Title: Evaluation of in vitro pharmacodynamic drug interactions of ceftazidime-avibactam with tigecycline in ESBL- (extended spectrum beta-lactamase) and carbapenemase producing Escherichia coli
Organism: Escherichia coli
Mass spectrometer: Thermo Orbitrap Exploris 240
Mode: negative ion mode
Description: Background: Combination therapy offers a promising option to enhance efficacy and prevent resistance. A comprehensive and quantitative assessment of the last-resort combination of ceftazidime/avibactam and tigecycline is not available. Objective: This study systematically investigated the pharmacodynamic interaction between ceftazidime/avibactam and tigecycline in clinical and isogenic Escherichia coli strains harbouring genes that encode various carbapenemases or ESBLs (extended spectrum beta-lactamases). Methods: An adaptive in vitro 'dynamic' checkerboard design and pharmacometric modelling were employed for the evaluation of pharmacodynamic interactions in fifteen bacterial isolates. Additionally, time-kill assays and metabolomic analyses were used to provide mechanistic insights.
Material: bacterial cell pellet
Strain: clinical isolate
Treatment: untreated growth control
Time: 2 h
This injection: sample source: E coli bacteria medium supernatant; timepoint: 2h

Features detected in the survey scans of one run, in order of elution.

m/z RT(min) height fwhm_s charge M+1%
174.0674 0.66 8.9e4 6 - -
109.0408 0.67 1.7e6 5 - -
107.0364 0.67 1.5e6 5 - -
145.0521 0.67 1.4e6 5 - -
91.0302 0.67 1.4e6 5 - -
132.0569 0.67 1.2e6 5 - -
124.0518 0.67 1.2e6 5 - -
157.0521 0.67 8.3e5 6 - -
186.0787 0.67 8.2e5 6 - -
118.0412 0.67 7.3e5 5 - -
159.0678 0.67 6.9e5 6 - -
163.0628 0.67 5.5e5 7 - -
148.0518 0.67 5.5e5 5 - -
82.0299 0.67 4.9e5 6 - -
147.0678 0.67 4.8e5 4 - -
105.0459 0.67 4.8e5 4 - -
136.0518 0.67 4.7e5 5 - -
110.0361 0.67 4.6e5 4 - -
150.0674 0.67 4.3e5 5 - -
173.0834 0.67 3.6e5 6 - -
97.0408 0.67 3.6e5 6 - -
144.0569 0.67 3.4e5 4 - -
107.0252 0.67 3.1e5 4 - -
161.0834 0.67 3.0e5 6 - -
96.0568 0.67 3.0e5 4 - -
95.0252 0.67 3.0e5 9 - -
146.0725 0.67 2.4e5 6 - -
108.0568 0.67 2.3e5 6 - -
107.0381 0.67 2.2e5 4 - -
106.0436 0.67 1.5e5 4 - -
161.0470 0.67 1.4e5 3 - -
178.0624 0.67 1.3e5 8 - -
106.0562 0.67 1.2e5 2 - -
158.0725 0.67 1.1e5 4 - -
164.0831 0.67 1.1e5 2 - -
155.0365 0.67 1.0e5 3 - -
214.1099 0.67 8.7e4 2 - -
713.1297 0.68 6.6e5 4 1 45
557.1082 0.68 4.5e5 4 - -
329.0473 0.68 4.1e5 4 - -
177.0784 0.68 2.7e5 6 - -
683.5404 0.68 2.3e5 3 1 66
626.5476 0.68 2.1e5 4 - -
401.0870 0.68 1.1e5 3 - -
165.0410 0.69 1.9e6 6 - -
651.6044 0.69 1.8e6 4 1 50
581.5264 0.69 1.5e6 4 1 33
727.5658 0.69 1.2e6 3 1 54
609.5575 0.69 1.1e6 4 1 46
726.5581 0.69 7.8e5 4 - -
697.5561 0.69 5.0e5 4 1 59
66.1720 0.69 4.8e5 2 - -
667.5458 0.69 4.4e5 4 1 58
489.2778 0.69 3.9e5 8 - -
716.5492 0.69 3.7e5 3 - -
598.5163 0.69 3.2e5 4 - -
725.5510 0.69 3.2e5 3 - -
69.2866 0.69 2.9e5 2 - -
314.0779 0.69 2.7e5 7 - -
452.3750 0.69 2.1e5 4 - -
578.5267 0.69 1.8e5 4 - -
493.4993 0.70 2.0e6 4 1 39
313.0787 0.70 1.6e6 7 - -
449.4368 0.70 1.4e6 4 1 30
310.2754 0.70 1.2e6 4 1 22
535.5461 0.70 1.2e6 4 1 36
366.3383 0.70 1.2e6 4 1 28
567.5108 0.70 1.2e6 4 1 36
491.4836 0.70 1.1e6 4 1 43
242.1763 0.70 1.1e6 4 - -
428.3750 0.70 9.5e5 4 1 25
130.0412 0.70 9.4e5 4 - -
485.2827 0.70 9.4e5 6 1 32
577.5931 0.70 9.3e5 3 1 42
507.5148 0.70 8.8e5 4 1 34
133.0521 0.70 8.0e5 4 - -
120.0569 0.70 7.9e5 4 - -
549.5618 0.70 6.5e5 3 1 45
396.2187 0.70 6.3e5 4 1 24
131.0365 0.70 6.0e5 6 - -
533.5302 0.70 5.6e5 4 1 47
575.5773 0.70 4.4e5 3 1 48
442.3906 0.70 4.4e5 3 - -
715.5454 0.70 4.3e5 4 - -
123.0565 0.70 4.3e5 4 - -
571.4973 0.70 4.2e5 7 1 52
393.3746 0.70 4.0e5 4 - -
435.4211 0.70 4.0e5 3 - -
412.3801 0.70 3.8e5 4 - -
296.2596 0.70 3.8e5 3 - -
134.0725 0.70 3.7e5 5 - -
701.5299 0.70 3.6e5 3 1 46
471.4421 0.70 3.6e5 4 - -
569.4725 0.70 3.6e5 4 - -
138.0674 0.70 3.6e5 4 - -
122.0361 0.70 3.6e5 5 - -
121.0521 0.70 3.5e5 6 - -
421.4056 0.70 3.5e5 4 - -
479.4835 0.70 3.5e5 3 - -
485.4214 0.70 3.4e5 4 - -
437.4370 0.70 3.3e5 3 - -
443.3746 0.70 3.2e5 3 - -
134.0361 0.70 3.2e5 6 - -
328.2861 0.70 3.1e5 4 - -
338.3068 0.70 3.1e5 3 - -
384.3488 0.70 3.1e5 3 - -
591.6087 0.70 2.9e5 3 1 59
396.3489 0.70 2.9e5 3 - -
513.4890 0.70 2.9e5 4 - -
599.5295 0.70 2.8e5 6 1 54
555.5359 0.70 2.8e5 2 - -
351.2334 0.70 2.7e5 4 - -
352.3226 0.70 2.7e5 2 - -
162.0675 0.70 2.7e5 6 - -
313.2862 0.70 2.6e5 3 - -
444.3696 0.70 2.6e5 4 - -
166.0406 0.70 2.6e5 4 - -
429.3955 0.70 2.6e5 5 - -
539.4794 0.70 2.5e5 3 - -
443.4109 0.70 2.4e5 3 - -
443.2477 0.70 2.2e5 4 - -
459.3697 0.70 2.2e5 4 - -
324.2910 0.70 2.0e5 2 - -
477.4681 0.70 1.9e5 3 - -
527.4683 0.70 1.7e5 4 - -
606.5581 0.70 1.7e5 2 - -
563.5521 0.70 1.6e5 3 - -
441.3952 0.70 1.6e5 3 - -
427.4162 0.70 1.6e5 3 - -
653.5334 0.70 1.4e5 3 - -
485.4579 0.70 1.4e5 4 - -
505.4991 0.70 1.4e5 4 - -
385.3692 0.70 1.4e5 4 - -
519.5144 0.70 1.3e5 2 - -
381.3744 0.71 2.1e6 5 1 26
423.4212 0.71 1.5e6 4 1 35
233.1912 0.71 1.4e6 4 1 18
250.1450 0.71 1.2e6 4 - -
465.4680 0.71 1.2e6 4 1 46
417.3228 0.71 1.1e6 4 1 24
453.3954 0.71 1.1e6 5 1 35
419.2305 0.71 1.0e6 6 1 25
403.2356 0.71 8.1e5 5 1 32
92.0255 0.71 7.8e5 9 - -
351.3272 0.71 6.8e5 6 1 26
619.6396 0.71 5.9e5 4 1 36
372.3125 0.71 5.8e5 5 - -
379.3588 0.71 5.3e5 4 - -
401.3280 0.71 5.2e5 4 - -
395.3898 0.71 5.0e5 4 1 42
67.0302 0.71 4.5e5 9 - -
223.1341 0.71 4.2e5 8 - -
423.3850 0.71 4.2e5 7 - -
406.2353 0.71 4.1e5 7 - -
66.0098 0.71 3.8e5 6 - -
401.3642 0.71 3.7e5 3 - -
359.3172 0.71 3.7e5 4 - -
116.0256 0.71 3.6e5 5 - -
381.2477 0.71 3.5e5 6 - -
714.5783 0.71 3.5e5 3 - -
465.4317 0.71 3.5e5 4 - -
386.3281 0.71 3.2e5 6 - -
426.3594 0.71 3.1e5 3 - -
108.0204 0.71 2.8e5 4 - -
414.3594 0.71 2.8e5 3 - -
387.3487 0.71 2.7e5 4 - -
79.0302 0.71 2.7e5 8 - -
633.6555 0.71 2.7e5 3 - -
661.6864 0.71 2.7e5 3 - -
417.3592 0.71 2.5e5 3 - -
445.3905 0.71 2.5e5 3 - -
282.2440 0.71 2.4e5 3 - -
399.3121 0.71 2.2e5 3 - -
463.4525 0.71 2.2e5 4 - -
549.5252 0.71 2.1e5 3 - -
387.3121 0.71 1.8e5 2 - -
415.3433 0.71 1.7e5 3 - -
400.3437 0.71 1.7e5 3 - -
91.0221 0.71 1.7e5 6 - -
487.4369 0.71 1.5e5 3 - -
639.5208 0.71 1.5e5 3 - -
521.5303 0.71 1.4e5 4 - -
371.2810 0.71 1.4e5 3 - -
158.0474 0.71 1.3e5 6 - -
171.0678 0.72 1.2e6 7 - -
353.3428 0.72 9.6e5 5 1 32
389.2916 0.72 7.1e5 4 - -
198.0787 0.72 6.7e5 6 - -
134.8649 0.72 6.4e5 11 - -
213.0895 0.72 6.1e5 2 - -
172.0631 0.72 5.5e5 6 - -
412.3439 0.72 4.3e5 4 - -
210.0786 0.72 4.3e5 6 - -
212.0943 0.72 4.2e5 6 - -
136.8633 0.72 4.1e5 6 - -
417.2512 0.72 4.0e5 6 - -
134.8663 0.72 3.9e5 10 - -
435.3154 0.72 3.8e5 4 - -
190.0736 0.72 3.4e5 2 - -
189.0784 0.72 3.3e5 6 - -
185.0835 0.72 3.3e5 6 - -
175.0627 0.72 3.2e5 9 - -
184.0630 0.72 3.1e5 6 - -
188.0943 0.72 3.0e5 6 - -
196.0630 0.72 2.6e5 6 - -
169.0521 0.72 2.5e5 6 - -
163.9084 0.72 2.3e5 5 - -
315.0756 0.72 2.2e5 5 - -
343.3220 0.72 1.9e5 4 - -
202.0736 0.72 1.8e5 6 - -
224.0941 0.72 1.6e5 6 - -
275.0114 0.72 1.5e5 9 - -
428.3384 0.72 1.5e5 3 - -
220.1469 0.72 1.4e5 4 - -
408.2146 0.73 5.6e5 6 - -
320.1618 0.73 4.5e5 4 - -
415.3072 0.73 3.0e5 4 - -
408.2063 0.73 3.0e5 5 - -
388.2250 0.73 2.8e5 4 - -
359.2808 0.73 2.7e5 4 - -
375.3121 0.73 2.1e5 5 - -
167.8369 0.74 2.0e6 18 - -
337.3115 0.74 1.6e6 6 - -
321.2106 0.74 1.3e6 4 - -
298.1660 0.74 8.4e5 3 - -
309.2801 0.74 8.2e5 6 1 25
349.2422 0.74 7.0e5 6 - -
687.4966 0.74 6.0e5 5 - -
381.3379 0.74 5.9e5 5 - -
430.2635 0.74 4.7e5 2 1 30
437.2410 0.74 4.4e5 8 - -
623.5972 0.74 4.4e5 2 - -
262.1813 0.74 4.3e5 4 - -
668.4309 0.74 3.9e5 3 - -
361.1879 0.74 3.8e5 5 - -
435.2249 0.74 3.6e5 5 - -
317.2699 0.74 3.6e5 7 - -
301.2750 0.74 3.4e5 2 - -
673.4806 0.74 2.7e5 4 - -
713.5122 0.74 2.6e5 2 - -
246.1502 0.74 2.4e5 2 - -
375.2757 0.74 2.1e5 4 - -
658.5162 0.75 2.2e6 4 1 34
381.2324 0.75 2.1e6 3 1 20
410.2220 0.75 1.9e6 3 1 16
567.5356 0.75 1.4e6 3 1 35
700.4357 0.75 1.2e6 3 - -
353.2160 0.75 1.2e6 4 1 22
239.1654 0.75 1.1e6 4 - -
295.2642 0.75 1.0e6 5 - -
167.1443 0.75 8.8e5 4 - -
425.2582 0.75 8.8e5 4 - -
301.2174 0.75 8.0e5 6 - -
254.1399 0.75 7.8e5 4 - -
714.4516 0.75 6.9e5 4 1 62
489.3253 0.75 6.9e5 4 - -
70.8167 0.75 6.7e5 3 - -
402.2324 0.75 6.0e5 4 - -
338.3149 0.75 6.0e5 4 - -
595.5662 0.75 5.0e5 4 - -
224.0280 0.75 4.8e5 5 - -
367.2319 0.75 4.7e5 5 - -
347.2266 0.75 4.7e5 2 - -
285.1708 0.75 4.5e5 7 - -
329.2700 0.75 3.6e5 6 - -
154.0637 0.75 3.5e5 3 - -
297.0472 0.75 3.5e5 7 - -
659.4649 0.75 3.3e5 3 - -
425.3638 0.75 3.3e5 4 - -
365.2680 0.75 2.7e5 2 - -
397.3329 0.75 2.7e5 5 - -
407.2842 0.75 2.7e5 2 - -
225.0253 0.75 2.6e5 7 - -
426.2170 0.75 2.5e5 3 - -
315.2545 0.75 2.4e5 3 - -
411.3477 0.75 1.8e5 5 - -
309.1743 0.76 1.3e6 4 - -
539.5044 0.76 1.3e6 4 - -
191.1080 0.76 1.2e6 2 - -
240.0593 0.76 1.2e6 3 - -
353.2006 0.76 8.8e5 4 - -
249.1497 0.76 7.4e5 4 - -
540.5080 0.76 7.4e5 3 - -
225.1497 0.76 5.9e5 4 - -
337.1846 0.76 5.6e5 5 - -
365.2373 0.76 5.5e5 3 - -
353.3067 0.76 4.9e5 7 - -
686.4207 0.76 4.8e5 4 - -
469.2842 0.76 4.4e5 6 - -
183.0109 0.76 4.3e5 2 - -
296.2677 0.76 3.6e5 5 - -
167.0715 0.76 3.0e5 6 - -
329.2338 0.76 2.1e5 5 - -
403.3073 0.76 2.0e5 6 - -
389.2736 0.76 1.9e5 6 - -
279.2331 0.77 1.6e6 4 1 26
630.4848 0.77 1.5e6 4 1 45
351.2213 0.77 1.4e6 4 - -
120.9013 0.77 8.6e5 9 - -
134.8948 0.77 7.9e5 4 - -
511.4732 0.77 5.8e5 4 1 45
461.2943 0.77 4.5e5 5 - -
314.1612 0.77 4.0e5 4 - -
301.2386 0.77 4.0e5 4 - -
136.8918 0.77 3.9e5 4 - -
227.1290 0.77 3.6e5 11 - -
397.2268 0.77 3.1e5 6 - -
680.4673 0.77 3.0e5 3 - -
74.0329 0.77 2.8e5 11 - -
403.2893 0.77 2.4e5 6 - -
63.8083 0.77 2.2e5 6 - -
199.1340 0.78 5.1e5 3 - -
301.1659 0.78 5.0e5 9 - -
63.8088 0.78 4.8e5 4 - -
666.4508 0.78 4.4e5 3 - -
171.1028 0.78 4.3e5 7 - -
206.1188 0.78 4.2e5 3 - -
275.2228 0.78 3.8e5 6 - -
277.2174 0.78 3.8e5 5 - -
355.3223 0.78 3.6e5 4 - -
163.0766 0.78 1.9e5 5 - -
137.0245 0.79 6.7e5 2 - -
233.0820 0.79 5.1e5 5 - -
283.3317 0.79 4.1e5 5 - -
179.1078 0.79 3.6e5 7 - -
325.2748 0.79 3.3e5 6 - -
333.1919 0.79 2.1e5 4 - -
403.2705 0.79 2.1e5 7 - -
387.2757 0.79 1.7e5 9 - -
199.0169 0.80 2.2e6 5 1 11
169.0872 0.80 6.5e5 6 - -
255.2900 0.80 5.0e5 4 - -
323.1689 0.80 4.3e5 4 - -
311.2592 0.80 3.6e5 4 - -
314.1679 0.80 3.2e5 4 - -
247.1705 0.80 2.8e5 10 - -
283.1553 0.80 2.7e5 7 - -
317.1606 0.80 2.4e5 7 - -
313.2386 0.80 2.4e5 6 - -
301.2020 0.80 2.3e5 4 - -
217.1811 0.80 2.3e5 4 - -
317.1971 0.80 2.1e5 5 - -
327.2904 0.80 1.7e5 6 - -
255.1603 0.80 1.5e5 6 - -
83.0584 0.81 1.6e6 3 - -
149.0609 0.81 5.3e5 5 - -
197.1184 0.81 3.0e5 8 - -
261.1496 0.81 2.8e5 4 - -
789.5279 0.81 2.1e5 4 - -
343.2129 0.81 2.0e5 6 - -
189.0922 0.81 1.8e5 5 - -
82.0299 0.81 1.3e5 5 - -
731.4864 0.82 2.0e6 5 1 43
787.5485 0.82 1.4e6 7 1 46
722.5056 0.82 7.9e5 5 1 30
83.1699 0.82 5.8e5 4 - -
81.5011 0.82 5.2e5 4 - -
82.8345 0.82 4.5e5 4 - -
223.7981 0.82 3.8e5 4 - -
283.2279 0.82 3.4e5 6 - -
221.8007 0.82 3.3e5 6 - -
743.4864 0.82 3.1e5 6 - -
81.6126 0.82 1.8e5 4 - -
86.0606 0.82 1.7e5 4 - -
707.4868 0.83 1.8e6 5 1 47
269.2123 0.83 1.5e6 4 1 21
299.2592 0.83 1.2e6 4 1 24
79.9438 0.83 1.1e6 4 - -
201.0140 0.83 7.9e5 5 - -
211.1705 0.83 7.5e5 6 - -
85.9491 0.83 3.9e5 5 - -
295.2280 0.83 3.8e5 4 - -
309.1533 0.83 3.4e5 3 - -
80.0553 0.83 3.4e5 4 - -
278.1837 0.83 2.1e5 3 - -
303.1814 0.83 1.9e5 6 - -
97.0658 0.83 1.6e5 6 - -
345.1923 0.83 1.3e5 4 - -
271.2280 0.84 1.2e6 3 - -
255.1967 0.84 1.1e6 4 1 16
257.1396 0.84 1.0e6 3 - -
665.4395 0.84 8.4e5 4 - -
679.4551 0.84 5.9e5 4 1 39
763.5124 0.84 4.5e5 4 - -
285.1344 0.84 3.9e5 3 - -
251.1290 0.84 3.7e5 3 - -
287.1866 0.84 3.7e5 4 - -
285.2435 0.84 3.4e5 3 - -
771.5168 0.84 3.3e5 7 1 53
735.4824 0.84 3.0e5 3 - -
247.1915 0.84 2.7e5 3 - -
289.1659 0.84 2.4e5 3 - -
255.1789 0.84 2.4e5 3 - -
363.2396 0.84 2.0e5 7 - -
303.1451 0.84 1.8e5 3 - -
313.2021 0.84 1.6e5 4 - -
195.1392 0.85 1.8e6 4 1 18
311.1865 0.85 1.3e6 3 - -
155.0715 0.85 1.2e6 4 1 9
113.0609 0.85 1.2e6 4 - -
